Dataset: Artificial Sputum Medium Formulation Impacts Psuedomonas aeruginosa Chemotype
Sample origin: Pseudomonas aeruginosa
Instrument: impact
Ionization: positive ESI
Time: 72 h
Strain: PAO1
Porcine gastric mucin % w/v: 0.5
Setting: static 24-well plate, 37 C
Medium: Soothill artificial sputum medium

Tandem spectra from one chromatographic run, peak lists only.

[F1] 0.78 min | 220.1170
[85.065 0.05]; [90.056 0.06]; [98.024 0.05]; [98.975 1.00]; [101.008 0.03]; [108.080 0.04]; [112.085 0.04]; [113.071 0.04]; [116.985 0.14]; [119.048 0.04]; [119.097 0.06]; [120.080 0.04]; [124.073 0.10]; [142.096 0.06]; [158.994 0.06]; [161.096 0.03]; [163.058 0.03]; [164.095 0.04]; [168.991 0.04]; [175.120 0.04]; [198.114 0.03]; [198.966 0.04]; [199.077 0.04]

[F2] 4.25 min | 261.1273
[94.027 0.03]; [98.975 1.00]; [116.985 0.06]; [118.065 0.03]; [119.090 0.04]; [132.042 0.04]; [133.050 0.03]; [146.060 0.15]; [148.065 0.06]; [150.054 0.06]; [157.077 0.04]; [158.998 0.18]; [160.989 0.05]; [162.056 0.08]; [168.062 0.04]; [170.084 0.04]; [174.053 0.26]; [175.060 0.11]; [179.000 0.04]; [180.064 0.06]; [185.119 0.07]; [186.054 0.03]; [188.069 0.04]; [191.058 0.19]; [198.076 0.18]; [202.084 0.08]; [214.213 0.05]; [258.145 0.05]

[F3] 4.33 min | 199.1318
[73.958 0.02]; [81.070 0.02]; [85.066 0.02]; [85.092 0.02]; [93.069 0.02]; [95.089 0.03]; [98.975 1.00]; [105.033 0.03]; [109.099 0.03]; [116.985 0.11]; [134.955 0.03]; [135.035 0.04]; [136.930 0.02]; [136.955 0.03]; [138.071 0.03]; [140.968 0.03]; [142.954 0.07]; [155.069 0.02]; [157.972 0.02]; [170.078 0.03]; [179.058 0.02]

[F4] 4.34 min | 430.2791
[109.102 0.03]; [138.127 0.02]; [152.075 0.03]; [154.121 0.03]; [155.105 0.05]; [166.121 0.12]; [168.137 0.07]; [169.144 0.02]; [172.132 0.04]; [184.133 0.21]; [186.148 0.14]; [210.148 0.07]; [222.147 0.02]; [228.158 0.03]; [240.160 0.13]; [241.162 0.02]; [258.169 1.00]; [259.173 0.08]; [260.174 0.02]; [430.280 0.44]

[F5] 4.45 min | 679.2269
[350.099 0.90]; [351.103 0.21]; [352.115 1.00]; [353.118 0.16]; [354.122 0.03]

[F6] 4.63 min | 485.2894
[93.070 0.04]; [133.102 0.05]; [135.114 0.05]; [145.101 0.05]; [158.081 0.13]; [159.117 0.04]; [171.119 0.04]; [199.147 0.05]; [209.131 0.10]; [211.147 0.05]; [213.163 0.05]; [223.146 0.04]; [225.159 0.04]; [227.141 0.15]; [227.179 0.08]; [228.145 0.05]; [229.157 0.05]; [295.241 0.04]; [319.242 0.21]; [320.247 0.05]; [337.251 0.42]; [338.255 0.16]; [412.284 1.00]; [413.288 0.35]; [414.291 0.08]; [430.294 0.17]; [431.298 0.05]; [470.289 0.13]

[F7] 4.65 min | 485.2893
[76.040 0.05]; [158.081 0.11]; [171.112 0.05]; [173.132 0.05]; [185.133 0.06]; [199.148 0.09]; [209.133 0.13]; [211.146 0.05]; [213.164 0.11]; [223.148 0.05]; [225.164 0.06]; [227.141 0.19]; [227.179 0.09]; [228.148 0.07]; [240.179 0.04]; [241.192 0.05]; [243.176 0.05]; [319.242 0.31]; [320.247 0.07]; [337.252 0.53]; [338.255 0.18]; [412.284 1.00]; [413.288 0.40]; [414.289 0.05]; [430.296 0.18]; [431.297 0.06]; [468.238 0.05]; [470.289 0.13]

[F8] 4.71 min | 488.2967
[120.078 0.04]; [136.060 0.06]; [137.074 0.04]; [139.079 0.06]; [144.069 0.06]; [152.055 0.05]; [170.121 0.05]; [184.072 0.06]; [212.114 0.04]; [256.101 0.04]; [258.168 0.05]; [263.130 0.05]; [276.158 0.04]; [296.186 0.09]; [309.186 0.04]; [325.084 0.04]; [325.308 0.04]; [326.099 0.06]; [409.233 0.04]; [413.263 0.07]; [414.266 0.04]; [415.181 0.04]; [417.140 0.04]; [467.061 0.05]; [468.297 0.07]; [470.295 0.07]; [486.311 0.05]; [488.298 1.00]

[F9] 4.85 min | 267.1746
[82.076 0.05]; [96.079 0.04]; [109.064 0.05]; [121.100 0.04]; [123.080 0.08]; [130.069 0.04]; [135.045 0.04]; [136.061 1.00]; [137.064 0.06]; [138.102 0.04]; [145.110 0.08]; [149.130 0.04]; [150.125 0.04]; [151.109 0.04]; [152.057 0.04]; [152.143 0.06]; [160.069 0.04]; [160.118 0.04]; [162.063 0.04]; [166.084 0.04]; [171.112 0.04]; [172.115 0.14]; [173.132 0.05]; [174.079 0.07]; [180.177 0.04]; [185.083 0.04]; [208.105 0.05]; [228.140 0.04]

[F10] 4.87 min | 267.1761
[69.034 0.03]; [80.050 0.03]; [81.056 0.04]; [91.056 0.03]; [93.071 0.03]; [105.044 0.03]; [119.036 0.05]; [123.079 0.04]; [131.002 0.04]; [136.061 1.00]; [137.041 0.03]; [137.064 0.04]; [140.147 0.03]; [145.111 0.10]; [150.055 0.03]; [151.113 0.02]; [152.141 0.04]; [157.114 0.04]; [158.115 0.03]; [162.074 0.03]; [164.995 0.03]; [166.095 0.03]; [166.118 0.09]; [172.114 0.03]; [180.175 0.03]; [185.087 0.03]; [192.022 0.02]; [244.153 0.03]

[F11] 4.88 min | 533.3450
[96.082 0.02]; [120.081 0.03]; [132.065 0.04]; [140.143 0.05]; [141.069 0.02]; [152.142 0.10]; [181.123 0.02]; [196.168 0.02]; [226.180 0.11]; [227.185 0.03]; [258.171 0.15]; [259.115 0.04]; [271.091 0.04]; [354.130 0.03]; [398.289 1.00]; [399.294 0.17]; [400.135 0.02]; [400.302 0.04]; [413.143 0.02]; [445.434 0.03]

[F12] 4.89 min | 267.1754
[86.098 0.03]; [119.035 0.06]; [123.078 0.05]; [123.116 0.02]; [136.061 1.00]; [137.063 0.07]; [144.101 0.03]; [145.111 0.11]; [152.142 0.02]; [202.108 0.04]; [216.125 0.02]; [226.181 0.02]
